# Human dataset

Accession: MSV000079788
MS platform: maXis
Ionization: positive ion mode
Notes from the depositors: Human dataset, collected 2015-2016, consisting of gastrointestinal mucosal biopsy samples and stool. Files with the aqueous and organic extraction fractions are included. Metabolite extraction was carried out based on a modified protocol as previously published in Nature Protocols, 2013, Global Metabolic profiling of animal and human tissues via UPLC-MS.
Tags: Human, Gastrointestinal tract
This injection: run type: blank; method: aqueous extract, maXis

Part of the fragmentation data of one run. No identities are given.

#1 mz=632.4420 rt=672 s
632.445 100
283.267 27
401.247 22
574.380 21
180.108 19
353.731 19
192.123 19
629.431 19
113.130 18
220.079 18
257.243 18
394.726 18
116.088 18
158.969 17
133.088 17
455.250 16
629.759 16
141.166 16
192.939 16
358.811 16
359.210 16
406.695 16
458.798 16
394.083 16
573.456 16
593.362 16
247.049 15
367.863 15
487.352 15

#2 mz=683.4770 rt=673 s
683.481 100
133.083 17
327.199 15
205.140 15
177.114 14
429.270 14
243.116 13
102.073 13
663.094 12
158.102 12
144.076 11
438.772 11
563.344 11
658.758 11
154.046 11
158.963 11
235.179 11
526.642 11
251.081 11
272.188 11
311.126 10
157.157 10
303.081 10
199.211 10
244.171 10
246.064 10
515.868 10
264.200 10
659.416 10
679.448 10
680.570 10
199.092 10
281.171 10
364.105 10
247.106 9
251.185 9

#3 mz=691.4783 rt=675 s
691.474 100
273.242 15
117.088 13
361.221 12
144.073 12
687.805 12
291.857 11
133.084 11
275.154 11
301.722 10
221.118 10
635.392 10
353.252 10
174.080 10
166.096 10
292.197 10
336.199 10
384.310 10
199.214 10
668.656 9
197.086 9
241.087 9
421.319 9
582.377 9
173.095 9
413.251 9
256.155 9
585.649 9
220.099 9
161.117 9
176.031 9
190.122 9
644.095 9
175.128 8

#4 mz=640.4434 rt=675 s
640.445 100
601.480 23
311.297 22
636.917 19
151.078 19
638.095 18
207.787 18
263.160 18
283.260 18
134.091 18
158.963 17
451.284 17
489.302 17
611.938 17
129.020 17
338.737 17
623.141 17
237.125 16
124.083 16
145.089 16
358.238 16
120.095 16
181.070 16
278.123 15
455.954 15
496.849 15
512.433 15
536.983 15
629.878 15
146.092 15
135.103 15
367.763 15
177.112 14
192.004 14
594.427 14
638.438 14

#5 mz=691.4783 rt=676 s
691.481 100
147.101 17
469.525 17
207.163 15
563.852 14
257.249 14
436.679 14
324.891 13
667.366 13
632.944 12
414.262 12
524.326 12
190.062 12
351.222 12
166.085 12
205.000 12
343.049 12
349.169 12
625.957 12
650.913 12
668.783 12
496.309 12
505.093 12
668.440 12
162.050 11
177.109 11
272.185 11
242.187 11
389.253 11
512.320 11
535.316 11
141.161 11
257.834 11
361.228 11
273.195 11
362.249 11

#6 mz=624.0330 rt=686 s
622.028 100
540.005 15
477.988 6
558.015 6
393.969 4
455.987 3
475.993 3
624.032 3

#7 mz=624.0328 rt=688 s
622.029 100
540.004 13
477.987 5
558.016 5
455.986 3
393.970 3

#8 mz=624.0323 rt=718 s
622.028 100
540.005 11
477.987 5
558.014 4

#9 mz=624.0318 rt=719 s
622.028 100
540.005 13
477.987 5
558.014 5
393.969 4
475.992 4

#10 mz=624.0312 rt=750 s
622.029 100
540.004 11
477.987 5
558.015 4
475.992 3
393.968 3

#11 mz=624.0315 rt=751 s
622.029 100
540.005 12
477.988 5
558.015 4

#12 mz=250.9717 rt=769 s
115.959 100
133.970 35
167.913 20
113.963 15
152.945 13
114.959 11
247.093 10
207.930 9
233.150 9
187.916 9
145.010 8
174.108 8
140.924 8
247.969 8
116.962 8
209.940 8
168.920 8
120.904 7
144.919 7
192.934 7
124.089 7
148.085 7
209.915 7
117.995 7
154.095 7
174.928 7
179.130 7
206.899 7
208.941 7
168.954 7
117.959 7
139.045 7
185.923 7
99.987 6
134.980 6
131.974 6

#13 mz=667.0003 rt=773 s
622.025 100
623.030 17
540.004 11
393.971 7
477.986 5
602.016 4
475.989 4
622.116 4
582.021 3
622.151 3
415.977 3
558.020 3
541.007 3
624.038 3

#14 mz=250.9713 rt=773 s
115.959 100
133.969 33
113.963 30
116.962 18
152.943 14
162.916 12
97.992 11
185.928 11
192.980 10
193.970 9
166.947 9
109.040 9
183.138 9
141.967 9
167.914 9
114.959 9
208.886 8
190.926 8
198.926 8
211.988 8
170.954 8
205.914 8
168.923 8
152.992 7
184.960 7
224.920 7
177.911 7
159.974 7
117.956 7
175.130 7
135.973 7
149.902 7
192.903 7
152.920 6
199.013 6
203.938 6

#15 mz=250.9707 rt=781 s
115.959 100
133.971 33
128.873 10
95.091 10
110.978 10
99.987 10
185.932 9
114.962 9
117.959 9
177.911 9
204.079 9
242.020 9
186.972 9
150.985 9
178.923 9
167.922 8
176.976 8
111.966 8
170.957 8
116.963 8
162.870 8
128.964 8
209.910 8
226.952 8
146.924 7
202.876 7
203.934 7
243.839 7
126.983 7
180.914 7
117.932 7
245.963 7
97.969 7
113.138 7
134.971 7
208.960 7

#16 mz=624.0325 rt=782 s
622.029 100
540.005 11
477.988 6
558.014 4
475.992 4
393.969 3

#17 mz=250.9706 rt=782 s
115.960 100
133.969 36
113.964 29
114.962 18
208.944 13
126.985 11
117.959 11
176.937 11
169.929 10
196.930 10
115.852 10
201.026 10
209.938 10
245.963 9
152.942 9
131.970 9
146.074 9
170.957 9
185.927 8
213.162 8
217.898 8
107.044 8
116.961 8
151.978 8
167.924 8
124.107 8
132.974 8
188.967 8
198.817 8
207.085 8
223.845 8
224.983 8
134.973 8
142.973 7
166.118 7
174.988 7

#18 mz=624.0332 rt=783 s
622.029 100
540.005 11
477.988 6
558.014 4
393.969 3

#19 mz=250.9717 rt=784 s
115.959 100
113.962 23
116.959 20
203.938 16
133.968 12
180.928 11
117.956 11
115.925 11
224.828 11
154.950 10
179.921 10
177.117 9
241.038 9
178.919 9
150.914 9
158.933 9
152.950 9
169.950 9
177.930 9
208.943 9
127.959 8
165.914 8
114.966 8
150.977 8
185.926 8
221.887 8
213.026 8
97.992 7
172.862 7
179.000 7
246.029 7
167.924 6
183.967 6
183.927 6
101.977 6
132.960 6

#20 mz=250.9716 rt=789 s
115.960 100
133.969 32
116.961 20
114.964 18
113.960 17
161.822 15
196.930 13
185.930 12
83.895 12
179.215 12
141.915 11
247.906 11
187.005 11
97.989 11
94.109 11
192.964 11
150.075 10
177.912 10
190.937 10
193.912 10
131.974 10
150.968 10
167.935 10
150.936 10
179.964 10
168.925 9
131.083 9
170.954 9
117.984 9
45.935 9
201.037 9
203.937 9
167.914 9
230.837 9
201.909 8
210.080 8

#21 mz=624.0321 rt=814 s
622.029 100
540.004 13
477.988 5
558.015 4
393.969 4
475.992 3

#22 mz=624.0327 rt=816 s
622.029 100
540.004 14
477.988 6
558.015 4
393.969 4
475.992 3

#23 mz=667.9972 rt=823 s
622.028 100
540.007 24
623.033 17
540.997 8
477.989 7
415.975 7
622.116 6
487.746 6
468.032 6
125.986 6
286.132 5
393.960 5
530.782 5
491.533 5
495.866 5
331.151 5
499.835 5
603.006 5
437.269 5
559.015 5
252.008 5
479.110 4
440.055 4
495.122 4
554.666 4
543.316 4
295.857 4
515.863 4
462.980 4
497.829 4
483.724 4
484.831 4
456.010 4
558.021 4
194.918 4
321.842 4

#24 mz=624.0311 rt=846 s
622.029 100
540.005 13
477.987 6
558.015 5
475.992 4
393.969 4

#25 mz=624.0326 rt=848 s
622.028 100
540.004 12
477.989 6
558.015 4
393.969 3

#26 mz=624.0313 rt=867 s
622.028 100
540.004 14
477.987 5
558.015 3
393.970 3
455.986 3

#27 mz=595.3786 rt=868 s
595.376 100
580.445 15
336.115 10
484.126 10
139.036 10
331.169 10
543.881 9
363.968 9
310.307 9
199.075 9
277.934 9
407.861 9
175.075 9
165.134 8
593.578 8
237.116 8
380.240 8
133.082 8
177.114 8
302.168 8
170.098 8
185.015 8
315.183 8
343.218 8
423.116 8
540.004 8
451.043 8
224.053 7
336.176 7
551.380 7
510.675 7
575.365 7
287.145 7
312.320 7
326.214 7
577.871 7

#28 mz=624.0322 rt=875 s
622.029 100
540.004 11
477.988 6
558.015 5
393.969 4
475.992 4

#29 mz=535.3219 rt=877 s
535.324 100
465.961 19
532.392 18
431.103 18
232.944 15
265.153 15
210.058 15
257.914 14
184.904 13
281.958 13
167.988 13
354.766 13
227.117 13
335.182 13
243.916 12
470.766 12
285.978 12
327.224 12
160.989 12
214.084 12
249.185 12
284.814 12
410.741 12
299.988 12
439.333 12
254.836 11
335.211 11
293.216 11
475.284 11
91.053 11
322.009 11
211.977 11
289.102 11
119.088 10
381.082 10
284.957 10

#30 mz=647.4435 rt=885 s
647.445 100
133.084 16
301.205 14
644.391 11
191.121 9
387.230 9
393.268 9
321.852 9
205.076 8
282.149 8
101.897 8
165.098 8
344.869 8
127.950 8
240.071 8
257.915 8
146.087 8
210.112 8
345.220 8
387.264 8
280.136 7
172.875 7
175.056 7
361.178 7
644.735 7
645.378 7
169.044 7
279.202 7
292.221 7
336.895 7
205.147 7
241.144 7
250.172 7
346.799 7
417.231 7
411.215 7

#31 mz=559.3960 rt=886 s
559.396 100
185.880 16
450.458 12
142.061 12
416.783 12
452.468 11
371.242 10
301.215 10
155.079 10
170.082 10
241.134 10
269.228 10
458.284 10
444.294 10
175.061 9
303.215 9
475.974 9
519.105 9
195.020 9
310.146 9
386.708 9
254.108 9
557.418 9
60.996 9
217.187 9
232.096 9
374.190 9
257.235 8
346.317 8
523.576 8
269.069 8
111.103 8
210.073 8
234.203 8
164.985 8
266.885 8

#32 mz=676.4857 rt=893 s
676.483 100
133.086 23
674.439 19
177.116 14
674.784 13
173.099 11
175.142 11
214.160 9
674.121 9
445.294 9
331.205 8
305.194 8
321.214 8
257.259 7
117.089 7
287.158 7
201.216 7
674.838 7
305.250 7
365.270 7
649.446 7
215.151 7
228.192 7
311.130 7
313.204 7
449.285 7
240.090 7
381.233 7

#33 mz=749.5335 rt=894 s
749.531 100
746.851 39
308.230 32
747.570 32
117.091 31
141.165 28
746.519 28
745.858 28
199.104 27
747.531 26
161.120 24
257.252 23
629.440 22
177.117 21
243.234 21
533.332 20
698.399 20
719.783 18
265.165 18
166.091 18
324.235 18
680.463 18
414.286 18
708.151 18
137.049 18
258.258 18
697.417 18
395.323 17
235.178 17
254.137 17
346.229 17
504.335 17
249.959 17
416.256 16
144.081 16
217.800 16

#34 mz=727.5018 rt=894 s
727.502 100
685.426 27
686.433 20
133.086 15
177.112 13
210.113 11
323.223 10
147.102 10
199.094 10
175.127 8
519.300 8
199.211 8
723.796 8
725.509 7
111.075 7
295.209 7
301.217 7
149.104 7
117.091 7
257.188 7
373.280 7
124.078 6
160.902 6
724.122 6
353.036 6
675.438 6
513.379 6
267.175 6
632.435 6
658.329 6
720.351 6
725.827 6
166.090 6
323.718 6
461.032 6
188.095 6

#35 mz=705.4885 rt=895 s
705.487 100
146.090 29
331.201 24
703.522 19
702.463 17
607.385 12
199.089 12
702.130 11
207.791 11
495.325 10
495.255 10
205.072 10
679.451 10
701.832 10
703.447 10
547.329 9
117.091 9
166.093 9
257.184 9
177.111 9
294.199 8
548.826 8
118.098 8
218.943 8
344.185 8
703.131 8
703.343 8
322.285 8
141.159 8
379.231 8
219.162 7
273.236 7
552.324 7

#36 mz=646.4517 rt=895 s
646.458 100
644.744 86
643.763 77
133.082 51
431.256 31
129.089 29
161.114 28
280.689 26
266.217 26
644.421 26
102.064 23
326.693 23
389.262 22
144.079 22
165.100 22
316.187 22
274.188 21
593.361 21
193.012 21
250.066 21
166.088 21
598.889 20
643.425 20
483.371 20

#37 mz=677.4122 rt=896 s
677.412 100
675.435 28
505.298 18
133.078 18
177.098 15
191.113 14
329.188 14
199.076 12
404.199 12
257.165 12
631.366 12
227.108 11
257.809 11
619.701 11
315.707 11
403.208 11
117.082 11
630.041 11
395.277 11
147.092 11
150.081 11
210.104 11
242.166 11
429.759 11
662.904 11
624.381 10
382.278 10
187.100 10
345.221 10
664.379 10
141.154 10
329.974 10
508.264 10

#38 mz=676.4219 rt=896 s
676.429 100
141.157 46
144.068 37
133.077 35
674.395 31
243.214 31
177.099 27
117.081 26
199.077 26
331.185 26
673.731 25
673.401 24
630.355 22
184.869 21
657.399 20
651.236 20
479.223 20
395.280 19
193.107 19
572.652 18
628.321 18
165.099 18
516.801 18
431.225 17
419.190 17
124.072 17
161.103 17
171.163 17
409.266 17
673.482 17
183.100 16
523.310 16

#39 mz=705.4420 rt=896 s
705.443 100
133.075 28
702.423 22
703.474 20
177.098 19
607.338 18
299.154 16
475.265 15
703.082 15
702.071 15
664.402 14
103.066 13
259.209 13
702.752 13
117.083 12
146.080 12
228.183 12
632.403 11
649.371 11
701.769 11
598.344 11
703.426 11
167.084 11
359.183 11
183.205 10
228.153 10
551.272 10
141.151 10
653.709 10
389.225 10
213.096 10
642.788 10
663.402 10
136.068 9
165.083 9
172.098 9

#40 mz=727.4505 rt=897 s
727.451 100
685.388 34
133.075 18
389.223 15
272.174 13
374.221 13
686.383 13
141.154 12
191.118 11
199.079 11
175.122 10
702.375 10
219.137 10
417.225 9
177.102 9
581.898 8
387.201 8
687.382 8
257.170 8
723.252 8
401.200 8
223.107 8
331.201 8
463.197 8
260.132 8
286.192 8
255.132 8
359.119 8
332.224 7
592.325 7
680.400 7
694.888 7
702.438 7
168.093 7
212.118 7
724.856 7
